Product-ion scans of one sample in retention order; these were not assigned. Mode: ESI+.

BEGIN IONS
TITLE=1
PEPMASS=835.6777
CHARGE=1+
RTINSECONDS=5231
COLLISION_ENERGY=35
485.4553 16
505.5801 15
523.5885 16
543.6339 14
553.4544 22
555.2917 21
577.6536 21
581.4714 15
583.7596 19
635.8784 22
651.6506 17
693.8218 16
799.8497 97
817.5967 100
END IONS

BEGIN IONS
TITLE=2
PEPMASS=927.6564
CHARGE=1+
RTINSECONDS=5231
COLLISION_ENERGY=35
625.8420 29
665.1531 76
672.2207 40
674.0959 39
787.2623 17
798.1794 100
845.2197 32
909.4612 33
END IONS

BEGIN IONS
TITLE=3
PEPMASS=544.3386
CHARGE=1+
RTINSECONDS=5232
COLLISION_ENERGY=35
184.0179 16
526.3860 100
527.4173 42
END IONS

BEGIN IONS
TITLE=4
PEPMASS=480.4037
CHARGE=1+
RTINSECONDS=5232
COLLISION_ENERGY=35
163.1190 25
175.1566 23
189.1307 14
203.1131 30
207.1582 14
231.2337 16
235.2806 23
245.3020 22
269.2778 15
283.1810 30
319.3894 61
339.3796 100
461.7061 19
463.4710 17
END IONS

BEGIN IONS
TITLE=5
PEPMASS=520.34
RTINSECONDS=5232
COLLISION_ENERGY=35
184.0055 75
502.4008 100
END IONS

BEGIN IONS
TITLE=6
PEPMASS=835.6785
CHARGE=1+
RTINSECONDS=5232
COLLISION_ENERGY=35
449.4410 11
509.6649 11
531.4586 10
543.4321 19
557.6271 32
573.5417 17
595.5587 10
629.7466 21
651.3612 11
719.6733 9
724.0025 13
781.7532 34
799.7182 41
817.7261 100
END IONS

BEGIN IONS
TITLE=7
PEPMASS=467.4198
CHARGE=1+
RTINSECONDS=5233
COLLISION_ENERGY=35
362.2167 5
408.5020 100
END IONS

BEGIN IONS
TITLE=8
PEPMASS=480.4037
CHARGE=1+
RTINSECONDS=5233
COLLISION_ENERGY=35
175.0651 15
177.1321 15
179.1229 20
203.1337 20
221.2006 19
226.8752 17
235.1407 16
255.1077 24
269.2501 20
297.1405 16
301.2586 98
311.2661 15
339.3082 100
353.3453 22
END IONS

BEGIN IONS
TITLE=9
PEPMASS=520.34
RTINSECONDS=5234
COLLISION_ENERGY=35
184.0466 73
502.4048 100
END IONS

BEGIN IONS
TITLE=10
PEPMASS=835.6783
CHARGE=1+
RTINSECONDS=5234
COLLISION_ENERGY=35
459.6772 14
555.5843 18
557.3852 26
579.7462 16
595.5385 16
651.6459 21
665.3298 17
666.8137 21
716.4681 15
737.5558 22
799.7762 38
800.7280 28
817.7316 100
818.7711 31
END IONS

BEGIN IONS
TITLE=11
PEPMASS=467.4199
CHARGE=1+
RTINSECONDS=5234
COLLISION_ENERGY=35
362.3673 5
408.4365 100
END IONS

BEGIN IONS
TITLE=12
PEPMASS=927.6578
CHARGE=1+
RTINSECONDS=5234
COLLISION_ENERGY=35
447.3676 10
473.8729 42
548.2910 17
621.6600 55
631.2486 17
767.6028 44
809.0533 9
839.0225 47
840.0521 15
881.2077 46
910.1456 100
END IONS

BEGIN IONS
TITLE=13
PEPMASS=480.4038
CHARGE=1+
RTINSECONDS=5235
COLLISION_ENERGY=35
157.0517 21
160.9867 16
188.9904 14
191.1030 12
203.1238 22
217.2561 11
231.2548 13
255.0851 29
295.1817 12
301.3477 28
309.3195 16
325.2547 11
339.2856 100
462.3185 39
END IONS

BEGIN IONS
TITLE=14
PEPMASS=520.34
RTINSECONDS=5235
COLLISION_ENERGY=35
183.9997 71
502.3747 100
END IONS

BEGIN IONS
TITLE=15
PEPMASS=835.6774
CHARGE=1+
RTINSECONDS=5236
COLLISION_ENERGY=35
439.8903 12
447.3632 12
555.1296 12
557.6149 25
577.5294 14
652.0038 12
667.6281 12
683.4911 17
781.5157 15
782.6914 12
799.7790 37
800.8021 29
817.7073 100
818.7855 96
END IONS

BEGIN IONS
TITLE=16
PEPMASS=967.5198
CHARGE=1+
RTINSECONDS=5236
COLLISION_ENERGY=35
549.4347 9
616.2413 41
670.3325 100
680.8850 21
793.5452 68
880.8827 13
949.2971 21
950.0530 20
END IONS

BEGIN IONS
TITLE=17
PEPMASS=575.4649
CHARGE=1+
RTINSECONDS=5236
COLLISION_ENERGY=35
371.3546 4
389.4164 8
405.6993 5
425.2269 14
443.4357 5
459.4625 13
461.5423 20
521.5895 12
539.4813 19
556.3599 6
557.4746 100
558.4359 4
END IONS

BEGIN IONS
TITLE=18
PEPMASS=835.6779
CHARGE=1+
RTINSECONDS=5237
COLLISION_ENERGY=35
436.2869 18
537.4205 23
543.0407 33
545.3698 23
554.7503 20
595.7148 16
652.5928 17
661.6902 16
702.7135 16
705.7135 16
799.7716 39
800.6594 33
817.8205 100
818.7713 69
END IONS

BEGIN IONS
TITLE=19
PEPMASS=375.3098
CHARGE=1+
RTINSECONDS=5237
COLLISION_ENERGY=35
233.0276 6
308.1038 5
329.2244 30
331.1978 8
333.8535 4
339.1412 7
357.2617 100
END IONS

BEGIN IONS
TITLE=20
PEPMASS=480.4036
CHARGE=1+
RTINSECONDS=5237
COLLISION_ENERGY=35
148.8427 59
169.2018 40
179.1981 57
180.9438 39
189.1690 40
193.2479 80
210.1935 44
221.2666 56
255.0343 66
295.2501 100
300.2138 92
301.2972 100
340.3449 77
463.5033 46
END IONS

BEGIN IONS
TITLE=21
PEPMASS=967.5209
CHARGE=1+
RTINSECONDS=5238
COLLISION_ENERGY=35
653.1094 100
END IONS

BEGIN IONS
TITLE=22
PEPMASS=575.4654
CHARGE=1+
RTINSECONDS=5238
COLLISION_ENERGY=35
425.4661 10
441.3765 5
443.3531 14
459.3992 6
461.4246 30
521.5413 13
539.5213 21
557.4768 100
END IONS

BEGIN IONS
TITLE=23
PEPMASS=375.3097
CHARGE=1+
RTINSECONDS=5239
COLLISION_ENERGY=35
329.2404 6
339.3376 9
357.4340 100
END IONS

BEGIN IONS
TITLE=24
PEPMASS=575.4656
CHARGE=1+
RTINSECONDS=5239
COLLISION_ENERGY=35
387.6904 6
389.3346 19
425.4904 9
429.2859 4
433.4506 5
441.4623 7
443.4430 12
459.5286 5
461.4648 22
521.4454 14
539.4615 31
557.5440 100
END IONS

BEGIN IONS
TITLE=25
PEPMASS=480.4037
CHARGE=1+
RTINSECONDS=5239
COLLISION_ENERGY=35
165.1183 69
181.1464 62
219.2792 70
242.2046 62
253.1095 84
277.2845 75
281.2104 60
283.2051 55
295.1802 83
297.3348 94
301.3537 69
319.2627 100
340.2457 96
463.4553 64
END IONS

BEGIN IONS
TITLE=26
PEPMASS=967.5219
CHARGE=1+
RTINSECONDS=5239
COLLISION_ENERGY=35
417.2545 52
465.3417 49
505.1442 19
652.1868 12
837.3209 73
949.4221 100
END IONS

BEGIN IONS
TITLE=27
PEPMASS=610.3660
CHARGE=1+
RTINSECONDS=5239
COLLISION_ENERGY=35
330.2228 9
332.1322 100
334.1888 25
390.2836 5
418.4167 7
428.2026 5
453.4437 4
467.4307 10
539.3522 24
553.2779 14
564.3860 9
590.3515 5
591.5699 5
592.5731 10
END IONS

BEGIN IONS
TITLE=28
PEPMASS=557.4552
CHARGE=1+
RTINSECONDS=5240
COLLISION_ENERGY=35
279.2087 4
369.4285 6
387.3641 4
397.2829 5
423.4742 8
487.4939 7
503.4710 13
521.5416 76
539.5249 100
END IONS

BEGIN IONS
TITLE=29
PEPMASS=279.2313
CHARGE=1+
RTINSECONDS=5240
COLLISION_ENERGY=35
95.0473 12
122.9544 16
137.0143 24
151.0194 20
165.0041 19
173.1804 13
179.0809 18
181.0737 12
191.1550 11
195.1102 21
209.0652 35
223.0814 33
243.1525 73
261.1787 100
END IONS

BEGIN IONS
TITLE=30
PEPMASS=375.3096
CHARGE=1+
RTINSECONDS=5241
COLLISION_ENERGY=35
329.1535 12
339.2405 5
357.3835 100
END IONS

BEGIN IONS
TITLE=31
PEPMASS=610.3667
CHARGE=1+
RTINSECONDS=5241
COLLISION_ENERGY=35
330.1837 6
332.1569 100
334.2787 10
418.3058 5
454.7131 5
481.6583 6
525.4645 8
537.3553 5
539.4399 16
551.4349 8
553.5401 8
590.3233 8
591.5508 16
592.2864 8
END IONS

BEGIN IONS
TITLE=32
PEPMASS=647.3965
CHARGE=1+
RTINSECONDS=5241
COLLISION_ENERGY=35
221.2654 7
277.3290 16
312.1911 7
333.3410 5
424.9802 5
466.2502 11
511.3787 5
609.4976 12
611.2861 100
619.5544 14
624.9874 15
627.7330 25
629.2325 58
635.4349 5
END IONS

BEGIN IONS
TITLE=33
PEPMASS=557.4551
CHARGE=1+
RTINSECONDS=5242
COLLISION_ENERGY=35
409.3030 6
415.4341 7
423.3545 5
437.3941 5
487.4266 7
501.6088 4
503.5107 12
521.4885 73
539.4451 100
END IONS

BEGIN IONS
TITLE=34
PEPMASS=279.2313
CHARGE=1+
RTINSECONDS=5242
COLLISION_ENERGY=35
95.0163 13
136.9839 22
151.0531 20
161.1431 15
163.1168 13
165.0847 22
173.1172 16
179.1523 21
181.1403 14
195.1458 24
209.0314 41
223.2248 34
243.2326 77
261.1911 100
END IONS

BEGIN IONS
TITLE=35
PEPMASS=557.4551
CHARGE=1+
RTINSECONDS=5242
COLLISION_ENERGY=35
369.3411 9
401.4142 11
409.2394 8
415.4289 15
423.4753 13
437.3027 8
473.5139 7
487.4758 12
503.4680 18
504.5952 7
521.4735 100
522.4897 49
539.4902 99
540.4783 55
END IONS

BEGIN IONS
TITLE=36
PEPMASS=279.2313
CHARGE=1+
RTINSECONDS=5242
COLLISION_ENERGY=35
94.9140 12
137.0621 15
137.9936 13
177.0082 12
192.2077 14
194.8880 19
196.0766 21
209.0950 18
210.1423 29
223.1820 14
224.1717 41
244.1853 74
261.3134 16
262.1978 100
END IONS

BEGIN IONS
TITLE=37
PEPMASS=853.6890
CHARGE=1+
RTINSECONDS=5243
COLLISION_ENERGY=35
557.3522 8
567.6626 6
593.5712 9
611.3829 5
643.6309 6
665.5391 25
667.7988 11
719.6801 5
737.6754 8
740.0134 8
753.7921 9
800.0388 6
817.5894 11
835.6953 100
END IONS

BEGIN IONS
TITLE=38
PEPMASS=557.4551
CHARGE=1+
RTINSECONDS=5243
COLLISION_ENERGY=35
369.3199 5
387.3769 5
401.4657 4
415.4211 6
423.4633 7
437.4559 5
451.5043 5
459.4161 4
473.5313 4
487.4661 7
503.6102 16
521.5494 84
539.5446 100
END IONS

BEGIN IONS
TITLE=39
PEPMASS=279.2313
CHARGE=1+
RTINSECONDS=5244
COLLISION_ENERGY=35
95.0230 12
122.9926 11
137.0471 16
151.0162 23
165.1534 18
179.0870 14
181.0887 16
191.1964 15
195.0561 28
205.1777 13
209.2181 30
223.1488 31
243.1819 63
261.2821 100
END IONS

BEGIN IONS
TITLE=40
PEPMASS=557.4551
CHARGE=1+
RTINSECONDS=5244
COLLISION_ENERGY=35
279.3347 8
313.2862 7
369.4073 8
401.4094 8
415.4797 18
423.4949 12
459.4459 11
473.4430 7
487.5082 11
503.7651 19
521.4771 97
522.5079 45
539.5406 100
540.4699 73
END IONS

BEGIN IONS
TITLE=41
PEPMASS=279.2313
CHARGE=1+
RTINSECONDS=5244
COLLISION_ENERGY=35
137.0910 15
137.9989 15
150.9530 10
152.0251 14
165.1083 13
180.1259 12
195.1060 10
196.0382 19
206.2275 11
209.0256 11
210.1552 20
224.1900 29
244.1743 100
261.7150 34
END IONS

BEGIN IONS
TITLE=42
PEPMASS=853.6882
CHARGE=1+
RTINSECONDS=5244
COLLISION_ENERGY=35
497.5297 5
557.7089 4
576.0220 7
665.5488 4
667.7938 5
681.6330 11
683.8586 5
701.8557 4
737.7903 6
739.5897 5
753.7531 7
799.7750 14
817.7599 8
835.7161 100
END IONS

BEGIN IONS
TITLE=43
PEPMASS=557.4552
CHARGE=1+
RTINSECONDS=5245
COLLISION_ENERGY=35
387.4156 6
395.4845 8
401.4526 5
409.4745 5
415.4661 11
423.3812 8
433.3307 6
473.5346 6
501.4894 6
503.5466 16
521.4886 83
522.5764 44
539.5048 100
540.4741 55
END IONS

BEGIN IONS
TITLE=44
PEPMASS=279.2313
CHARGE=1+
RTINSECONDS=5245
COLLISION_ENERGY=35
124.1034 11
138.0854 14
151.0481 12
166.1047 15
178.1125 12
179.9870 17
195.1004 14
196.1966 17
209.0789 21
210.1525 22
224.1977 17
244.1917 67
261.1674 12
262.2039 100
END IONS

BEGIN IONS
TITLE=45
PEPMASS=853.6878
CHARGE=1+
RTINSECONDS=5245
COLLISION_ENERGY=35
665.7236 15
667.7275 14
681.7748 6
737.6287 12
739.7123 4
753.7756 15
799.8834 7
817.5392 16
835.7000 100
END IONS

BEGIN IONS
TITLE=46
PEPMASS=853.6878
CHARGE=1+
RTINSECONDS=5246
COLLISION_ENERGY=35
648.7747 9
666.8033 11
668.6544 10
720.2080 8
737.5872 9
738.6115 13
753.8687 9
754.7312 9
800.6380 8
810.6387 11
817.6321 11
818.4180 18
835.6614 56
836.6961 100
END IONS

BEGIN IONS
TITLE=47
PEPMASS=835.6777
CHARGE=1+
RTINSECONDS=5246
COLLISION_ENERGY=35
558.6830 13
564.6837 9
588.4440 8
609.5786 9
651.6017 8
652.7192 11
653.6202 11
666.6445 12
766.9012 10
782.5629 20
800.6849 41
801.8286 14
818.6901 100
819.6970 29
END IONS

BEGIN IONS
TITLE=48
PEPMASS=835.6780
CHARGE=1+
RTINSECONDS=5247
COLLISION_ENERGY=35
466.4448 16
520.7687 15
522.4422 14
532.8302 13
552.8132 17
646.6882 15
694.8290 12
707.1827 13
724.8422 22
782.8444 25
800.7481 66
801.7916 22
818.8990 100
819.8047 40
END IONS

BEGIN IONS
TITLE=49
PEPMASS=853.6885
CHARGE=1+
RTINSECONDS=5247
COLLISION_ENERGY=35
643.5871 21
647.2181 21
665.8140 44
667.6580 22
668.5119 21
669.6711 34
671.0156 29
682.8070 26
740.8333 31
753.8362 29
799.8898 53
818.7494 44
835.6657 59
836.7294 100
END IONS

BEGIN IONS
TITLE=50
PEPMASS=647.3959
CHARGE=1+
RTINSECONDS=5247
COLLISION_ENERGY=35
475.4443 7
477.4785 5
519.6625 6
521.6823 11
586.1415 4
602.0653 14
611.2245 94
616.8942 20
629.0938 100
630.0555 12
END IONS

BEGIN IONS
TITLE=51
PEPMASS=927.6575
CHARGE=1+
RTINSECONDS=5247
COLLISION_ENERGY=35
351.1172 8
559.2173 10
674.2280 26
711.7424 11
812.6857 31
823.2501 14
856.5700 8
867.5098 20
882.2480 7
892.2423 9
905.2508 38
910.5629 100
END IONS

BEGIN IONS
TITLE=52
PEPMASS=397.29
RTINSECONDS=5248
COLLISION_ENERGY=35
138.9585 5
145.1098 9
151.0350 18
239.2150 17
249.2586 7
271.3118 8
284.1798 31
295.0418 16
297.3285 12
308.1970 24
337.3844 12
355.4057 28
362.9834 16
379.3446 100
END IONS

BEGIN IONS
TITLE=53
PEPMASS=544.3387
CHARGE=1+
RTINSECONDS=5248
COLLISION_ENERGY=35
184.0738 12
526.5358 100
END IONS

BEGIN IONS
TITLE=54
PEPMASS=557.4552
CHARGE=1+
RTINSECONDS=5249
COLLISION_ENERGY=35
402.4356 8
416.4648 17
424.3835 6
438.4193 7
460.4415 9
488.3925 11
502.5067 6
504.5236 16
521.8428 7
522.4738 87
523.4954 27
539.9050 8
540.5505 100
541.5989 31
END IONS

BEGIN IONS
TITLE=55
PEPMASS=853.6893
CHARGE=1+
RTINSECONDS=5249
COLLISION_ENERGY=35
343.1664 10
474.4263 8
521.6400 6
630.9033 10
654.6111 6
688.0966 9
701.8798 6
724.7492 7
736.8618 7
737.7075 6
810.7292 8
817.7956 7
818.8707 12
836.5628 100
END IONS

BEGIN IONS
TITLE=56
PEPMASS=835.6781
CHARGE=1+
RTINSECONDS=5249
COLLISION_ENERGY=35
449.3813 10
506.5377 13
520.4811 11
544.6424 12
546.4920 10
558.0488 16
564.4555 10
652.6148 18
766.8959 13
782.8488 21
800.6983 62
801.6457 17
818.7650 100
819.8663 44
END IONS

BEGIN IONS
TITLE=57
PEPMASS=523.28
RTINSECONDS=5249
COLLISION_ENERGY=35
337.3419 5
338.2906 20
418.1975 10
452.4651 4
504.5565 55
505.3792 100
END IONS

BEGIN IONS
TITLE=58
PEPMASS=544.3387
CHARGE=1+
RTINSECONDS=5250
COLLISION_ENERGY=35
183.9864 15
526.4589 100
END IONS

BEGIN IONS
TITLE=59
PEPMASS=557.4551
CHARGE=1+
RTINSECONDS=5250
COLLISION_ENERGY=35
392.3678 4
410.4976 7
416.4995 11
424.3408 7
442.5284 5
448.5178 5
456.4956 7
460.5261 5
488.5085 14
505.6055 5
522.4521 89
523.5374 27
540.5609 100
541.5809 36
END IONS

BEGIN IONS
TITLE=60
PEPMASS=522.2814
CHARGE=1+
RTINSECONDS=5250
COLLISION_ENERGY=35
263.2017 4
337.3696 19
417.2014 5
452.3077 4
504.1739 100
END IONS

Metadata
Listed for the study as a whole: food metagenome, blank sample
Mass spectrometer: LTQ-FT (Thermo Fisher Scientific)
Run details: organism: food metagenome; food: Pork hum
Dataset: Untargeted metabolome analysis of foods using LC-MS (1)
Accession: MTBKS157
